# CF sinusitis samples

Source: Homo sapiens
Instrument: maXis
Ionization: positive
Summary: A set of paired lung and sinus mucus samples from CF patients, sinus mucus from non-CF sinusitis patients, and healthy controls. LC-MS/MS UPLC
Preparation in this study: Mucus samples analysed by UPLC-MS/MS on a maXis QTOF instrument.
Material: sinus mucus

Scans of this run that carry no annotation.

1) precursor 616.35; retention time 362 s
107.05 21%
140.07 38%
152.07 59%
171.08 25%
188.09 53%
199.10 24%
206.10 29%
298.13 22%
313.28 100%
314.28 45%
428.52 22%
485.20 27%
492.78 22%
514.30 32%
532.31 86%
533.31 46%
562.30 33%
564.30 25%

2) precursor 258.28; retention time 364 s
111.01 29%
118.94 27%
134.07 29%
145.96 30%
164.94 32%
178.90 30%
190.90 26%
195.91 32%
200.93 79%
202.95 34%
213.46 33%
214.89 26%
216.93 42%
231.93 40%
234.94 99%
236.95 100%
238.93 30%
255.96 42%

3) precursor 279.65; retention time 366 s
90.98 32%
112.99 45%
122.11 26%
125.00 45%
138.53 100%
148.53 46%
157.54 66%
158.54 26%
166.54 53%
167.47 29%
184.08 83%
194.45 29%
214.91 30%
221.46 27%
225.91 30%
228.98 47%
240.04 27%
250.11 28%

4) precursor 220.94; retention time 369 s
101.95 24%
116.93 27%
117.43 27%
118.06 29%
122.95 100%
134.95 46%
135.94 31%
138.97 29%
140.96 27%
152.95 65%
154.94 31%
158.97 29%
159.96 24%
161.96 36%
168.97 58%
170.91 33%
176.98 73%
189.95 30%

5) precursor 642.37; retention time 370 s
122.06 22%
152.07 46%
170.09 31%
188.09 35%
206.10 28%
220.05 25%
250.04 25%
339.29 100%
340.29 94%
355.20 25%
519.78 28%
540.31 28%
551.81 30%
552.79 23%
558.32 75%
559.34 25%
588.34 34%
589.32 39%

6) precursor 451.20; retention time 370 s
133.09 27%
140.56 29%
240.12 26%
244.93 26%
310.91 32%
314.92 26%
318.20 28%
320.89 35%
351.13 69%
369.14 32%
383.10 28%
405.17 100%
421.12 28%
423.17 34%
424.18 67%
430.18 31%
451.22 47%
451.26 27%

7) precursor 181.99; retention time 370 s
88.95 35%
101.95 45%
106.96 30%
133.98 39%
134.93 28%
134.94 31%
136.94 28%
138.97 33%
140.96 68%
141.96 43%
142.98 42%
152.95 33%
156.98 33%
158.97 73%
159.97 27%
169.90 37%
176.98 100%
177.02 41%

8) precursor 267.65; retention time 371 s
98.98 40%
121.11 28%
134.94 52%
136.93 38%
138.53 100%
147.53 52%
152.95 47%
154.94 47%
155.94 29%
166.54 32%
180.96 42%
184.07 28%
185.91 26%
192.96 46%
210.97 53%
214.96 27%
222.43 29%
234.92 29%

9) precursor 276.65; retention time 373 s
99.99 52%
134.94 82%
156.04 67%
158.93 53%
180.95 54%
195.00 51%
223.00 51%
224.01 51%
229.08 66%
230.93 100%
230.96 84%
231.93 65%
235.65 54%
236.95 60%
241.96 55%
248.95 54%
250.93 53%
252.96 52%

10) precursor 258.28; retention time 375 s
118.92 26%
125.48 29%
136.93 25%
140.92 33%
158.92 40%
182.93 22%
194.91 28%
200.93 36%
201.93 22%
213.93 22%
218.94 55%
221.08 22%
221.93 24%
228.98 24%
234.95 32%
236.95 100%
252.95 34%
255.96 21%

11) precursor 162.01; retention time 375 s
88.95 55%
97.96 56%
97.99 42%
101.95 44%
106.97 45%
115.97 100%
124.97 39%
125.47 44%
125.94 50%
133.98 58%
134.10 56%
134.48 55%
135.10 97%
138.95 62%
140.03 62%
140.96 36%
147.08 60%
150.95 37%

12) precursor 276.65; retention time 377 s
95.09 25%
129.52 48%
138.53 52%
147.52 26%
148.53 45%
157.54 100%
166.55 46%
167.05 25%
178.05 25%
184.07 66%
198.97 36%
215.93 25%
230.93 25%
231.93 25%
235.93 24%
241.00 24%
266.96 26%
267.65 25%

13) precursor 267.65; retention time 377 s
98.98 21%
104.11 48%
111.51 26%
118.92 26%
120.52 60%
125.00 30%
129.52 81%
130.02 19%
138.53 49%
147.54 28%
157.54 58%
162.95 19%
166.55 27%
180.96 19%
184.08 100%
192.96 22%
198.96 24%
210.97 19%

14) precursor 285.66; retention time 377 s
104.11 63%
111.51 28%
112.99 47%
129.53 24%
131.00 22%
138.53 68%
148.53 34%
157.54 100%
158.05 20%
162.95 15%
166.54 72%
184.07 46%
209.95 15%
224.12 15%
225.39 15%
226.91 19%
252.92 14%
253.93 17%

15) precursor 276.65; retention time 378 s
99.99 44%
138.53 60%
144.99 28%
148.53 54%
152.95 33%
157.54 56%
166.54 100%
180.95 41%
184.08 39%
186.89 28%
210.91 34%
210.97 54%
212.95 40%
214.04 31%
230.96 37%
235.41 32%
240.05 32%
245.52 28%

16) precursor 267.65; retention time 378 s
98.98 27%
104.11 45%
120.52 30%
121.02 36%
129.52 58%
134.94 25%
138.53 51%
140.53 23%
147.54 24%
150.04 24%
157.54 96%
166.54 24%
167.04 44%
180.96 34%
184.07 100%
208.00 31%
210.97 30%
213.92 23%

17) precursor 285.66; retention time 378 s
129.52 17%
131.00 17%
138.53 24%
147.54 15%
148.53 33%
151.93 16%
157.54 100%
162.96 15%
166.54 49%
184.07 62%
191.23 21%
222.02 16%
227.95 18%
228.98 21%
242.94 18%
244.92 25%
260.96 15%
267.65 27%

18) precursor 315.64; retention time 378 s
104.11 21%
138.53 14%
140.96 14%
149.54 18%
157.02 14%
157.54 100%
158.54 15%
159.53 14%
166.55 60%
167.04 19%
175.55 14%
180.95 15%
184.07 28%
245.03 16%
267.65 24%
276.65 15%
277.16 25%
298.90 14%

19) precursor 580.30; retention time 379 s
104.11 100%
169.55 25%
216.98 22%
252.92 23%
273.00 22%
296.05 22%
339.40 25%
408.25 24%
415.19 24%
419.18 21%
420.19 24%
475.21 31%
478.26 46%
508.28 22%
534.31 34%
535.29 22%
552.29 24%
580.30 38%

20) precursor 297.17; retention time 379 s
104.11 24%
139.53 23%
148.53 43%
157.54 100%
158.04 27%
158.93 39%
166.54 26%
184.08 23%
186.93 33%
210.97 23%
214.92 34%
223.94 24%
228.98 23%
232.93 39%
238.00 33%
240.94 24%
252.91 23%
278.91 32%

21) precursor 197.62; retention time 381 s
121.04 17%
121.54 19%
122.95 30%
123.04 20%
130.05 19%
134.94 20%
137.03 22%
138.95 18%
140.96 39%
151.08 17%
156.97 62%
158.97 74%
174.97 100%
175.08 17%
176.98 35%
179.04 16%
182.05 17%
185.04 18%

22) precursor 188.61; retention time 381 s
108.09 44%
118.97 45%
119.02 100%
119.96 60%
121.04 57%
128.05 60%
130.04 45%
131.95 47%
134.94 59%
143.95 51%
144.57 61%
153.57 50%
169.92 49%
171.04 45%
176.98 45%
179.05 62%
184.94 50%
185.05 49%

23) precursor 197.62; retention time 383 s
95.09 29%
96.02 24%
103.96 27%
116.93 24%
120.95 24%
122.95 100%
129.08 23%
134.94 23%
138.95 49%
140.96 78%
156.96 41%
157.94 26%
158.10 31%
158.97 94%
163.96 26%
174.97 82%
175.97 24%
176.98 70%

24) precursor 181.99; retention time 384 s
97.96 32%
100.93 31%
101.95 70%
106.97 36%
116.93 24%
118.95 42%
122.95 100%
123.95 34%
129.05 30%
133.98 85%
134.95 28%
136.94 69%
140.96 35%
142.98 46%
147.93 38%
158.97 68%
173.99 31%
176.98 52%

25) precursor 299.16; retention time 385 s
104.11 35%
112.99 37%
138.53 100%
151.54 34%
162.92 34%
167.04 32%
185.08 38%
185.90 30%
192.91 36%
196.90 34%
198.91 34%
203.92 32%
212.92 35%
217.91 32%
228.92 39%
230.93 38%
273.93 36%
288.90 32%

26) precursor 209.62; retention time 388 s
106.96 54%
121.04 53%
124.97 68%
126.99 50%
133.98 54%
136.09 61%
140.95 100%
143.99 52%
158.97 62%
161.08 55%
166.95 57%
170.08 50%
176.04 52%
176.98 68%
178.93 50%
179.97 63%
194.91 50%
201.96 51%

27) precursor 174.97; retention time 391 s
88.96 39%
97.96 32%
107.96 50%
115.97 41%
116.93 64%
122.95 39%
133.07 41%
134.94 35%
136.94 37%
138.95 100%
152.96 43%
153.45 37%
158.09 32%
158.97 31%
162.98 32%
163.02 37%
164.98 45%
174.97 69%

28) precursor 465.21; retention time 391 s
159.06 42%
225.17 42%
292.30 69%
317.18 45%
318.86 43%
324.37 53%
352.88 100%
366.15 41%
370.89 51%
382.87 43%
385.29 66%
401.17 72%
402.18 66%
410.43 42%
419.17 88%
444.97 48%
465.14 61%
465.34 42%

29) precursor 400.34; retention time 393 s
95.09 42%
110.98 39%
129.08 35%
142.53 41%
198.97 41%
239.24 33%
258.90 40%
265.88 35%
275.87 33%
290.38 38%
292.11 32%
312.88 36%
319.96 40%
323.87 34%
341.28 64%
349.89 40%
351.88 37%
400.34 100%

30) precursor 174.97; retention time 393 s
98.97 35%
104.01 51%
115.97 56%
116.94 61%
120.94 34%
121.04 61%
134.48 39%
138.95 100%
140.96 59%
152.96 52%
153.11 38%
156.97 68%
164.06 39%
166.94 39%
174.98 68%
